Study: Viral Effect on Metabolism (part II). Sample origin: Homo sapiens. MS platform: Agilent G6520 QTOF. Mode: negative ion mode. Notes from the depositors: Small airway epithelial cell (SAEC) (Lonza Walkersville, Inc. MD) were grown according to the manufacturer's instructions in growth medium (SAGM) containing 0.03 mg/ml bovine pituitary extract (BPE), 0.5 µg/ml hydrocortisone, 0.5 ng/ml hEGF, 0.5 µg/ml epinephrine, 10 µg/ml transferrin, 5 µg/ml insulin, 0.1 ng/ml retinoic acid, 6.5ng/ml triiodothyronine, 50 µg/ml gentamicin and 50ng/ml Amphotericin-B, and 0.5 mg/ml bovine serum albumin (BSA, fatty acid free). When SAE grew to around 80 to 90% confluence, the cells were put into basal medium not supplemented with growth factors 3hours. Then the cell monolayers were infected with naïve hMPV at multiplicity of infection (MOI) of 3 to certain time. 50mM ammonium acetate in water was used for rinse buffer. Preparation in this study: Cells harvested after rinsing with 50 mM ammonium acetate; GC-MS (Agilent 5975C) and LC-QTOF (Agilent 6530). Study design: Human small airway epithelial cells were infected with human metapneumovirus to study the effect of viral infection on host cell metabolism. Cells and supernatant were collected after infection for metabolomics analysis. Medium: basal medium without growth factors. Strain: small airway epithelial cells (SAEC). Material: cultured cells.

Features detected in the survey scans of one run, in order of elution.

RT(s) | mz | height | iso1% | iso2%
653 | 261.063 | 1.3e3 | - | -
653 | 189.943 | 1.3e3 | - | -
653 | 512.832 | 1.2e3 | - | -
653 | 447.273 | 1.1e3 | - | -
653 | 295.907 | 9.7e2 | - | -
654 | 382.986 | 1.5e3 | - | -
654 | 238.959 | 1.3e3 | - | -
654 | 384.951 | 1.1e3 | - | -
655 | 222.930 | 2.1e3 | - | -
655 | 162.961 | 1.9e3 | - | -
655 | 360.990 | 1.5e3 | - | -
655 | 367.878 | 1.5e3 | - | -
655 | 522.815 | 1.3e3 | - | -
655 | 288.892 | 1.2e3 | - | -
655 | 556.798 | 1.2e3 | - | -
655 | 365.260 | 1.2e3 | - | -
655 | 82.975 | 1.1e3 | - | -
655 | 324.950 | 9.5e2 | - | -
656 | 456.835 | 2.8e3 | - | -
656 | 246.898 | 2.6e3 | - | -
656 | 930.688 | 2.2e3 | - | -
656 | 368.901 | 1.6e3 | - | -
656 | 466.955 | 1.4e3 | - | -
656 | 277.017 | 1.3e3 | - | -
656 | 428.848 | 1.0e3 | - | -
656 | 337.034 | 9.3e2 | - | -
657 | 482.874 | 1.4e3 | - | -
657 | 534.811 | 1.3e3 | - | -
657 | 432.873 | 9.4e2 | - | -
658 | 352.861 | 2.8e3 | - | -
658 | 347.887 | 2.2e3 | - | -
658 | 286.903 | 1.9e3 | - | -
658 | 840.700 | 1.6e3 | - | -
658 | 392.862 | 1.6e3 | - | -
658 | 354.857 | 1.5e3 | - | -
658 | 375.870 | 1.1e3 | - | -
658 | 280.899 | 9.8e2 | - | -
659 | 434.855 | 3.0e3 | - | -
659 | 242.948 | 2.1e3 | - | -
659 | 218.986 | 1.7e3 | - | -
